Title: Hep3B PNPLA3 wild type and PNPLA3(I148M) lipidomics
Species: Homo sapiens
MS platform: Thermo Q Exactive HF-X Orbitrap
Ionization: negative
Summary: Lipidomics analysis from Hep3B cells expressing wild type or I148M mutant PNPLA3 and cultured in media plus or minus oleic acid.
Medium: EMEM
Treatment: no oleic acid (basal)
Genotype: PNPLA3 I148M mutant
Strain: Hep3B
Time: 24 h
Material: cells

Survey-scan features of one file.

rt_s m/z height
874 963.5687 1.2e5
874 850.5582 7.8e4
874 970.5891 7.6e4
874 845.6053 7.5e4
874 947.5892 6.7e4
874 714.5439 5.7e4
874 833.1679 4.8e4
874 1262.7589 1.4e5
874 1148.7655 1.2e5
874 1036.5691 1.1e5
874 214.3767 9.7e4
874 1030.5528 9.2e4
874 833.0386 7.1e4
874 1609.1953 4.6e4
874 362.8751 4.6e4
875 1646.2324 5.8e4
875 716.5237 3.9e4
876 890.5934 3.4e5
876 794.6322 3.2e5
876 818.5891 2.2e5
876 969.5858 1.8e5
876 803.5642 6.1e4
876 812.5859 5.1e4
876 211.0972 4.9e4
877 673.4818 1.2e5
877 1037.5748 6.4e4
877 760.5141 6.0e4
877 917.5727 5.7e4
877 995.6008 5.0e4
877 285.2072 4.3e4
878 688.5889 2.9e5
878 733.5586 8.6e4
878 486.9968 5.6e4
878 936.5496 5.3e4
878 356.1441 4.6e4
878 269.2122 4.2e4
879 756.5800 1.8e5
879 1452.8944 1.0e5
879 1104.5566 4.9e4
879 935.6588 4.5e4
879 964.5705 4.3e4
880 764.5595 1.4e5
880 679.5515 9.3e4
881 611.5635 1.3e5
881 708.6155 8.9e4
881 776.6023 6.7e4
881 984.5569 5.1e4
881 880.6058 4.8e4
882 800.6118 4.1e4
882 897.6320 3.0e5
882 1164.7624 1.8e5
882 892.6047 1.2e5
882 932.5599 6.8e4
882 780.6371 5.8e4
882 1075.8844 5.2e4
882 924.5283 4.6e4
883 678.5486 3.7e5
883 862.5587 3.2e5
883 852.6574 2.0e5
883 894.6296 1.7e5
883 769.6216 1.5e5
883 736.5729 1.2e5
883 930.5463 1.0e5
883 778.6365 9.8e4
883 650.5726 8.7e4
883 965.6199 8.6e4
883 668.5836 7.0e4
883 718.5621 6.7e4
883 934.6551 6.6e4
883 750.5866 4.1e4
883 888.6795 3.9e4
884 1096.8567 1.3e5
884 1397.8504 9.4e4
884 811.5819 8.7e4
884 1321.3273 5.5e4
884 836.5425 4.2e4
885 885.6425 2.7e5
885 1508.9199 1.8e5
885 1423.8279 1.3e5
885 1323.3253 8.4e4
885 648.4696 5.0e4
885 959.6024 4.9e4
885 918.6259 4.2e4
886 1309.8392 5.6e4
886 650.5171 5.2e4
886 629.4435 5.0e4
886 966.6232 4.4e4
887 1168.7569 1.2e5
887 943.6274 5.9e4
887 1389.3152 4.8e4
888 882.6236 3.5e5
888 1249.8151 2.1e5
888 777.5492 9.4e4
888 220.8771 7.5e4
889 732.5544 1.8e5
889 612.5574 1.2e5
889 899.6406 6.2e4
889 214.3719 5.8e4
890 1305.8408 2.8e5
890 624.5574 1.9e5
